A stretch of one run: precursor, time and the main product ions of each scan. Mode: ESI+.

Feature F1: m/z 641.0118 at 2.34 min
80.9475  0.68
154.9416  0.54
210.9100  0.54
210.9714  0.54
254.9201  0.70
278.9873  0.92
342.8384  0.54
346.8304  0.54
353.4072  0.70
369.9854  0.62
391.9855  0.49
393.9642  0.57
455.9878  0.49
465.8148  0.84
471.0197  0.81
486.7155  0.76
496.8358  0.57
498.9324  0.78
517.7122  0.70
547.0886  0.54
547.2433  0.54
552.2595  0.49
556.7712  0.51
581.3011  0.68
602.0233  1.00
605.1635  0.78
617.5060  0.68
619.9683  0.65

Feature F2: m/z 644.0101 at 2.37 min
129.0912  0.04
165.9434  0.04
195.9121  0.04
228.8797  0.06
252.9259  0.04
254.9198  0.05
298.1031  0.05
316.9778  0.04
372.2378  0.04
405.4510  0.05
407.8871  0.04
412.9594  0.04
429.2156  0.04
461.8592  0.07
475.7273  0.06
483.2001  0.05
501.1247  0.06
517.8044  0.05
518.5666  0.08
541.8175  0.04
551.8376  0.05
569.8777  0.07
602.0338  0.15
637.9449  0.04
640.9929  0.16
641.1417  0.05
641.4935  0.06
644.0120  1.00

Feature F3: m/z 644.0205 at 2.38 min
175.9589  0.21
233.0092  0.19
245.9345  0.25
246.9229  0.37
248.9828  0.19
270.9137  0.19
300.9117  0.35
313.8507  0.21
325.0408  0.45
373.9590  0.22
379.3204  0.34
449.9391  0.24
493.9425  0.33
506.8173  0.17
526.3550  0.21
526.6642  0.19
529.7690  0.20
539.1969  0.20
554.8602  0.24
562.9901  0.32
590.9388  0.27
600.4215  0.25
603.0284  0.51
639.1241  0.19
640.9410  0.35
640.9984  1.00
641.0974  0.26
641.5017  0.26

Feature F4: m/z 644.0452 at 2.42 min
254.9227  0.18
268.9130  0.11
292.9185  0.13
331.9473  0.13
343.0163  0.14
350.0158  0.11
353.9426  0.15
373.9718  0.11
379.8808  0.14
385.8863  0.22
426.8385  0.15
427.8985  0.12
439.9699  0.16
475.9812  0.15
485.9233  0.17
538.0067  0.15
539.9420  0.16
594.1705  0.11
602.0161  0.27
603.7115  0.16
617.9650  0.11
637.9690  0.17
641.0117  1.00
641.2274  0.17
641.4935  0.41

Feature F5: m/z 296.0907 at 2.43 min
93.0675  0.08
130.8861  0.06
160.1082  0.08
176.0301  0.06
178.0610  0.09
187.0896  0.07
205.0119  0.07
213.9181  0.07
236.0744  0.09
260.9927  0.09
265.0743  0.11
268.0681  0.12
269.0695  0.08
271.8589  0.09
272.1954  0.12
275.1580  0.11
279.0960  0.10
296.0876  1.00

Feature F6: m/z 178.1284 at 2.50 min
77.0065  0.33
91.0572  0.45
97.9923  0.29
102.0082  0.39
118.0831  0.41
119.0487  1.00
119.0882  0.21
120.9528  0.37
126.9586  0.24
172.1758  0.28

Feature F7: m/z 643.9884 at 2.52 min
214.9192  0.14
228.9084  0.14
308.9951  0.15
311.9560  0.21
328.2975  0.13
331.9484  0.15
355.1942  0.15
374.7937  0.15
374.9249  0.13
376.9604  0.15
378.4014  0.14
393.9734  0.14
399.9511  0.14
418.9193  0.22
454.0001  0.13
456.9658  0.18
518.4144  0.21
524.6779  0.18
584.9178  0.16
601.9581  0.20
602.0173  1.00
611.6458  0.20
611.9154  0.14
621.0662  0.14
622.0335  0.14
639.0343  0.21
641.0096  0.78
641.5154  0.21

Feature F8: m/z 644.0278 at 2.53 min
145.0441  0.42
151.0061  0.23
226.9824  0.30
247.9275  0.23
282.9657  0.18
285.9306  0.25
311.9403  0.26
312.9686  0.28
373.9551  0.21
378.9863  0.43
384.9659  0.17
391.9003  0.40
393.9645  0.17
395.0109  0.18
502.8082  0.42
582.0142  0.18
583.7148  0.23
602.0225  0.87
640.9992  0.86
641.4999  1.00
642.3018  0.21

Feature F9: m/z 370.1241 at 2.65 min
89.0608  0.08
101.0698  0.06
120.9760  0.07
136.9913  0.08
155.0352  0.09
159.0652  0.09
178.0429  0.06
190.8970  0.09
192.8866  0.06
202.9513  0.12
232.9198  0.06
243.9438  0.08
263.1192  0.10
265.9378  0.09
276.9971  0.10
299.0112  0.10
308.1510  0.06
309.1779  0.07
317.9895  0.06
324.1740  0.06
338.9944  0.10
341.2283  0.09
342.8683  0.09
348.4081  0.13
351.1656  0.08
352.0936  0.09
368.1657  0.10
370.1213  1.00

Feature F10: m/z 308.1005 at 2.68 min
93.0295  0.06
94.0360  0.09
96.0679  0.13
120.0439  0.21
122.0667  0.07
123.0781  0.44
124.0838  0.61
125.0853  0.07
126.0886  0.06
136.0375  0.30
137.0397  0.06
148.0499  0.17
149.0488  0.07
155.0599  0.09
172.9534  0.06
174.1001  0.09
184.0049  0.57
184.9870  0.06
186.0321  0.17
187.0814  0.07
192.1058  0.07
204.0431  1.00
212.1018  0.10
213.1174  0.23
214.1078  0.09
241.1081  0.34
281.8077  0.08
306.0568  0.07

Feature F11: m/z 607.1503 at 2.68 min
158.9160  0.07
207.1207  0.07
213.1120  0.07
228.9112  0.08
249.8928  0.09
279.0875  0.14
280.0916  0.07
281.0765  0.10
298.0595  0.08
298.3422  0.07
301.0723  1.00
302.0719  0.08
303.0684  0.10
308.0580  0.10
321.0229  0.10
327.1826  0.07
329.1613  0.08
330.0648  0.07
353.0599  0.24
367.0048  0.08
371.0709  0.15
413.9796  0.06
449.4481  0.09
470.1931  0.09
504.1116  0.06
511.1198  0.11
521.0048  0.08
570.6577  0.08

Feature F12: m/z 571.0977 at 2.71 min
204.0414  0.02
226.0249  0.02
279.0888  0.07
290.0122  0.01
293.0119  0.17
294.0074  0.02
295.0090  0.02
301.0718  1.00
302.0758  0.14
303.0701  0.04
311.0221  0.01
319.0844  0.01
345.0014  0.01
363.0095  0.03

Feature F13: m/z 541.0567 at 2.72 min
116.0271  0.02
156.0104  0.47
157.0146  0.04
158.0066  0.03
271.0305  1.00
272.0328  0.12
273.0265  0.07

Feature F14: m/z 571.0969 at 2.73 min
226.0251  0.02
279.0899  0.04
293.0138  0.16
294.0180  0.04
295.0088  0.03
301.0100  0.01
301.0721  1.00
302.0736  0.18
303.0718  0.04
311.0268  0.02
319.0806  0.01

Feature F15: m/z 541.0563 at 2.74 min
108.0453  0.02
156.0107  0.46
157.0133  0.04
158.0057  0.02
271.0307  1.00
272.0330  0.14
273.0284  0.06

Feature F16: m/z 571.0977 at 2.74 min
156.0139  0.01
226.0248  0.01
279.0889  0.02
293.0142  0.18
294.0163  0.02
295.0084  0.02
301.0724  1.00
302.0755  0.10
303.0742  0.06
319.0875  0.03

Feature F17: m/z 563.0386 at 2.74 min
106.0519  0.02
116.0292  0.01
156.0108  0.15
157.0125  0.02
158.0059  0.02
163.0167  0.02
186.0888  0.02
204.0411  0.04
205.0643  0.02
253.9903  0.02
271.0327  0.15
272.0234  0.02
272.0489  0.02
273.0220  0.02
279.0890  0.03
290.0134  0.03
293.0121  1.00
294.0143  0.11
295.0100  0.10
301.0644  0.02
308.9791  0.03
311.0245  0.06
312.0266  0.01
326.9922  0.06
344.9968  0.09
363.0070  0.10
364.0203  0.02
495.0217  0.01

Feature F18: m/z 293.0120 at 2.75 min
101.0249  0.05
224.1638  0.05
230.1340  0.07
247.1093  0.04
271.0197  0.04
271.0479  0.08
283.1022  0.06
291.1237  0.04
293.0083  1.00

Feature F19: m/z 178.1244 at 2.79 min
119.0507  0.35
120.0505  0.10
154.9494  0.13
159.0103  0.08
167.0067  0.10
178.1228  1.00

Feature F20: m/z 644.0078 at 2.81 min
221.9654  0.05
236.9744  0.06
248.9815  0.07
250.8613  0.07
252.9300  0.05
273.9191  0.04
289.9468  0.04
320.0578  0.05
343.8001  0.05
346.0568  0.05
357.1604  0.05
389.9296  0.04
398.0004  0.10
415.9554  0.05
421.3370  0.05
441.9045  0.05
456.9174  0.06
483.0402  0.09
546.0159  0.07
602.0276  0.18
603.0279  0.05
621.4410  0.04
622.0461  0.06
639.9670  0.05
641.0156  0.33
641.5002  0.18
642.0049  0.06
644.0114  1.00

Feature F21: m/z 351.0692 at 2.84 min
129.1004  0.05
158.1180  0.06
172.0870  0.17
173.0956  0.44
187.1008  0.16
189.1124  0.05
205.0834  0.05
214.9551  0.09
221.0864  0.08
227.1952  0.04
228.0923  0.06
245.9321  0.07
247.9253  0.05
259.9950  0.06
265.9450  0.05
272.9753  0.07
276.1199  0.05
288.9270  0.05
314.9819  0.04
325.0528  0.07
332.9076  0.05
336.1371  0.05
338.9137  0.06
347.0106  0.06
348.9874  0.07
349.1519  0.14
349.1812  0.29
351.0666  1.00

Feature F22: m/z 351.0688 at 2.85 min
126.0272  0.09
172.9949  0.10
173.0940  0.81
174.1012  0.07
178.0829  0.06
205.0004  0.08
205.0861  0.14
230.1378  0.05
233.0284  0.09
242.9556  0.07
246.9187  0.07
255.9654  0.05
262.9880  0.08
319.3929  0.07
334.9531  0.05
348.6689  0.06
349.0269  0.06
349.1752  0.11
351.0691  1.00

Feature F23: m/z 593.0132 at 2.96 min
156.0126  0.02
285.0236  0.05
287.0121  0.04
306.9285  0.02
307.0012  1.00
308.0044  0.13
308.9980  0.37
310.0004  0.05
324.9681  0.01
325.0089  0.05
327.0091  0.02
360.9855  0.01
377.0020  0.01
378.9958  0.01
447.9979  0.02

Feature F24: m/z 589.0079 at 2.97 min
130.0164  0.02
156.0089  0.10
157.0137  0.02
285.0198  0.21
286.0210  0.02
287.0142  0.06
288.0197  0.01
307.0014  1.00
308.0049  0.08
308.9976  0.12
322.9662  0.01
325.0098  0.02
340.9771  0.03
358.9880  0.07
359.9932  0.03
360.9925  0.02
377.0012  0.06
378.0005  0.01
378.9977  0.04

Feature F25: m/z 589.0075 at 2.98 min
156.0104  0.06
285.0204  0.20
286.0201  0.02
287.0181  0.06
306.9432  0.01
307.0014  1.00
308.0028  0.06
308.9975  0.15
322.9678  0.02
324.9680  0.01
325.0111  0.06
340.9761  0.03
341.9833  0.01
358.9878  0.06
360.9842  0.02
377.0083  0.05
445.9949  0.01
446.9966  0.02
558.0316  0.01

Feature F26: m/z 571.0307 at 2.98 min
92.0492  0.02
108.0428  0.03
130.0163  0.01
156.0108  0.52
157.0133  0.05
158.0074  0.02
285.0197  1.00
286.0220  0.11
287.0166  0.37
288.0205  0.04
289.0109  0.01

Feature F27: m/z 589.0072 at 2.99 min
92.0522  0.01
156.0102  0.08
219.0425  0.01
231.9938  0.01
285.0191  0.13
286.0154  0.02
287.0168  0.03
307.0018  1.00
308.0040  0.08
308.9987  0.12
314.0027  0.01
325.0103  0.08
340.9790  0.01
358.9872  0.07
359.9951  0.01
360.9847  0.02
376.9984  0.09
378.0028  0.01
378.9923  0.03
446.5045  0.01
446.9977  0.02

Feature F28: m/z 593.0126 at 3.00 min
156.0098  0.02
285.0168  0.02
287.0233  0.02
307.0025  1.00
308.0066  0.15
308.9989  0.38
310.0000  0.05
325.0148  0.03
327.0090  0.02
360.9834  0.02
376.9997  0.01

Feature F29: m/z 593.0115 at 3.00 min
156.0098  0.02
157.0138  0.02
244.7412  0.01
285.0109  0.01
289.0126  0.01
307.0022  1.00
308.0049  0.13
308.9984  0.34
309.9963  0.04
310.9941  0.04
315.0045  0.02
325.0099  0.06
327.0096  0.01
358.9973  0.01
360.9851  0.01
531.8516  0.01

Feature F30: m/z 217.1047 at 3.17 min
107.0331  0.07
143.9758  0.07
154.9392  0.07
155.9764  0.10
174.0867  0.09
177.0029  0.07
177.1201  0.07
217.1013  1.00

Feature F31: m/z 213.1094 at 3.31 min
94.0657  0.06
99.0446  0.05
115.0779  0.07
125.1271  0.08
131.9314  0.07
149.0425  0.07
166.0930  0.07
176.0412  0.11
195.1707  0.06
210.0410  0.11
213.1088  1.00

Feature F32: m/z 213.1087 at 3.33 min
118.9096  0.07
125.9851  0.07
143.0853  0.08
159.0056  0.07
170.9162  0.10
172.0622  0.11
177.1543  0.05
183.1347  0.12
183.9841  0.07
195.1285  0.09
196.1065  0.05
197.1190  0.12
213.1094  1.00

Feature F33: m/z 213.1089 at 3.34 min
93.0703  0.06
97.0652  0.06
114.9098  0.06
125.9901  0.04
128.0007  0.05
131.9013  0.03
131.9259  0.06
135.1237  0.06
137.0942  0.06
149.1309  0.05
149.9393  0.06
159.1132  0.04
169.1204  0.04
172.9805  0.04
177.9903  0.05
194.1214  0.09
195.0993  0.04
195.1355  0.11
213.1089  1.00

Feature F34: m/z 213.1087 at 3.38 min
88.9103  0.06
122.0206  0.07
143.9957  0.13
161.0869  0.08
162.0083  0.11
190.9630  0.05
195.1219  0.24
213.1080  1.00

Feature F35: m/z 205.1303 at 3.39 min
117.0735  0.06
136.9661  0.06
150.0625  0.07
165.1095  0.09
167.0228  0.07
169.0597  0.07
178.1197  0.07
205.1290  1.00

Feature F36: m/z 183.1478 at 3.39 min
113.9657  0.20
124.1225  0.07
125.9645  0.05
131.9730  0.09
141.9531  0.09
154.1094  0.06
156.1378  1.00
156.9768  0.05
157.1414  0.09
161.9648  0.07
177.9817  0.05
183.1469  0.58

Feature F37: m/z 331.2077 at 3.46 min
84.0464  0.05
138.0184  0.04
144.9827  0.05
184.9887  0.03
190.9650  0.04
229.0839  0.05
244.9841  0.02
252.0677  0.04
263.9633  0.04
264.0649  0.03
266.0840  0.04
288.8795  0.03
300.0413  0.05
325.0026  0.06
329.1908  0.11
331.2052  1.00

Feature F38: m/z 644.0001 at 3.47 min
184.9618  0.23
235.0963  0.23
270.9592  0.30
275.9425  0.24
276.9404  0.31
331.0816  0.35
342.0908  0.35
359.0189  0.23
374.9518  0.22
382.2212  0.24
392.4781  0.22
404.9235  0.24
411.4084  0.27
453.9185  0.24
455.0610  0.23
504.3711  0.23
505.1041  0.29
529.4188  0.23
541.9697  0.28
563.0008  0.26
580.9244  0.22
583.0381  0.27
602.0142  0.68
603.0276  0.33
607.0836  0.27
622.0331  0.28
641.0078  1.00
642.2906  0.22

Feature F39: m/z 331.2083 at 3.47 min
85.1024  0.02
124.0875  0.03
152.1395  0.03
163.9168  0.03
205.0154  0.02
238.9209  0.02
254.9326  0.04
257.1351  0.03
257.9485  0.02
268.0785  0.03
281.9637  0.03
299.0107  0.03
301.8278  0.03
302.9236  0.02
308.1400  0.03
308.8727  0.02
309.0901  0.02
313.1918  0.03
323.3560  0.06
328.9825  0.02
329.1861  0.04
331.2075  1.00

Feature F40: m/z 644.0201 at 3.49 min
163.2135  0.48
168.9693  0.46
210.9158  0.32
242.9247  0.43
270.9291  0.39
283.0105  0.32
311.0976  0.38
351.0434  0.32
354.1199  0.38
370.9655  0.39
371.1645  0.38
372.7484  0.52
413.9849  0.38
432.0723  0.36
455.9895  0.66
459.0538  0.36
498.4756  0.62
502.4780  0.34
523.0160  0.57
538.0144  0.39
540.0029  0.36
582.0299  0.38
617.0023  0.39
617.9608  0.48
618.8072  0.45
623.0278  0.43
640.9987  1.00
641.5021  0.98

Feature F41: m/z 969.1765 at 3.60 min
156.0776  0.03
231.9956  0.02
311.0793  0.19
313.0770  0.04
333.0602  0.10
334.0039  0.04
349.0262  0.09
351.0190  0.02
355.0436  0.24
367.0393  0.16
368.0378  0.03
369.0219  0.02
370.0250  0.04
371.0208  0.04
385.0468  0.53
386.0515  0.07
387.0357  0.02
513.0718  0.07
515.0568  0.02
658.9032  0.02
659.1000  1.00
659.6137  0.06
660.1043  0.31
661.0976  0.11
662.0993  0.04
663.0982  0.05
665.1260  0.04
681.0900  0.02

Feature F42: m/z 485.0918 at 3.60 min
108.0457  0.11
156.0096  0.25
156.0774  0.23
172.0548  0.04
212.9697  0.04
218.0209  0.06
226.0247  0.03
233.0016  0.04
235.0356  0.05
245.1014  0.09
288.0503  0.04
303.9805  0.03
306.0609  0.06
311.0787  1.00
312.0848  0.14
313.0876  0.05
323.0110  0.04
330.0614  0.05
349.0205  0.06
367.0408  0.19
370.0192  0.13
385.0498  0.76
386.0546  0.08
387.0273  0.07
403.0580  0.04
408.0600  0.05
436.9958  0.04
440.9707  0.04

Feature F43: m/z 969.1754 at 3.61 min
156.0742  0.04
213.0760  0.02
311.0813  0.22
312.0896  0.02
333.0605  0.14
349.0231  0.06
350.0315  0.03
355.0435  0.24
367.0393  0.12
369.0155  0.03
370.0201  0.02
385.0485  0.40
386.0492  0.10
386.3223  0.02
387.0424  0.04
389.0574  0.02
403.0571  0.03
505.0807  0.03
513.0680  0.04
513.5690  0.03
659.0992  1.00
659.6090  0.03
660.0417  0.03
660.1068  0.26
661.1033  0.10
662.1000  0.05
663.0935  0.03
677.1108  0.03

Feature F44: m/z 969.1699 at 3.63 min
250.9938  0.08
311.0807  0.23
312.0789  0.10
313.0956  0.10
333.0592  0.26
335.0077  0.09
349.0190  0.13
354.8986  0.08
355.0423  0.94
357.0460  0.09
367.0351  0.11
370.0177  0.12
372.9885  0.10
385.0490  0.55
396.0842  0.13
418.9902  0.09
498.0128  0.09
659.1024  1.00
660.1061  0.39
660.6176  0.08
661.0967  0.17
662.1000  0.08
663.1152  0.11
665.1128  0.14
705.8970  0.09
734.6357  0.08
860.4904  0.10
956.9510  0.10

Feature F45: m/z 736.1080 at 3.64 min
245.1029  0.09
290.9279  0.06
311.0430  0.07
311.0815  1.00
313.0801  0.13
316.1670  0.07
322.9541  0.08
349.0258  0.07
364.9609  0.06
367.0431  0.06
376.0601  0.18
426.0264  0.10
427.2167  0.09
495.0231  0.08
507.8476  0.06
508.9711  0.09
549.4869  0.09
549.5902  0.12
560.0307  0.15
562.0100  0.06
589.1056  0.19
600.0123  0.07
614.8748  0.07
616.0103  0.09
616.9347  0.08
666.9020  0.06
670.3797  0.08
687.0409  0.07

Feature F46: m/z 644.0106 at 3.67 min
136.9745  0.09
154.9390  0.06
166.9515  0.07
245.0098  0.07
317.9987  0.08
324.8246  0.06
333.0671  0.11
383.1143  0.07
418.8721  0.10
443.3914  0.06
446.8718  0.07
455.9770  0.06
456.8398  0.06
464.5559  0.08
492.8200  0.06
514.9482  0.06
529.9584  0.07
547.5876  0.09
573.9498  0.09
590.9225  0.07
600.9067  0.07
602.0254  0.21
621.9303  0.09
640.8629  0.10
641.0031  0.30
641.1209  0.08
641.4971  0.06
644.0050  1.00

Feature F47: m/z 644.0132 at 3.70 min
166.9385  0.07
226.9769  0.09
242.0941  0.10
261.8482  0.10
265.1004  0.11
274.9337  0.15
284.8780  0.10
288.8983  0.08
301.0705  0.10
335.1887  0.12
355.0504  0.07
364.9246  0.12
455.9839  0.07
477.0791  0.07
479.5117  0.11
527.8461  0.08
540.4479  0.09
556.9152  0.12
562.0507  0.07
586.8195  0.07
586.8694  0.10
602.0135  0.10
603.0310  0.15
603.3992  0.08
617.9700  0.07
622.0299  0.08
641.5247  0.08
644.0127  1.00

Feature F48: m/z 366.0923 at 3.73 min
115.0738  0.05
123.1164  0.09
139.0708  0.06
165.9628  0.07
171.1366  0.08
193.0461  0.08
196.9612  0.07
199.1775  0.10
200.0933  0.06
212.9983  0.05
214.9873  0.05
230.8926  0.09
235.9651  0.05
242.0791  0.12
246.1041  0.07
288.0835  0.09
300.9308  0.08
314.6676  0.08
314.9183  0.05
336.8519  0.06
337.1978  0.05
338.2030  0.06
341.2277  0.07
363.7361  0.06
366.0952  1.00

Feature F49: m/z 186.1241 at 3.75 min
75.0287  0.14
79.0224  0.08
93.0380  0.06
107.0536  0.09
116.9695  0.06
127.0927  0.21
145.1050  0.08
146.1105  0.09
151.1377  0.06
159.9708  0.06
162.0060  0.06
163.1149  1.00
179.9924  0.11
181.0115  0.09
181.1208  0.29

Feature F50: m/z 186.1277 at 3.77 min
75.0278  0.08
76.0268  0.05
77.0077  0.08
79.0224  0.07
107.0550  0.14
121.0691  0.05
127.0940  0.29
127.9562  0.07
145.1053  0.21
153.0499  0.05
163.1139  1.00
163.9211  0.06
163.9448  0.06
165.1105  0.05
167.1032  0.05
177.0206  0.05
180.0141  0.06
181.1233  0.39
181.9494  0.09
182.1204  0.07

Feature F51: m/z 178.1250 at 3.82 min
82.0653  0.06
91.0561  0.05
119.0484  0.17
140.9949  0.06
148.0859  0.08
150.0102  0.13
152.0170  0.09
178.1226  1.00

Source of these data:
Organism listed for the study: Homo sapiens
Acquired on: maXis
Study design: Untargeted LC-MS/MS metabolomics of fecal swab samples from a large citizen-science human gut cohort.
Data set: AmericanGut3K dataset
Keywords: Fecal
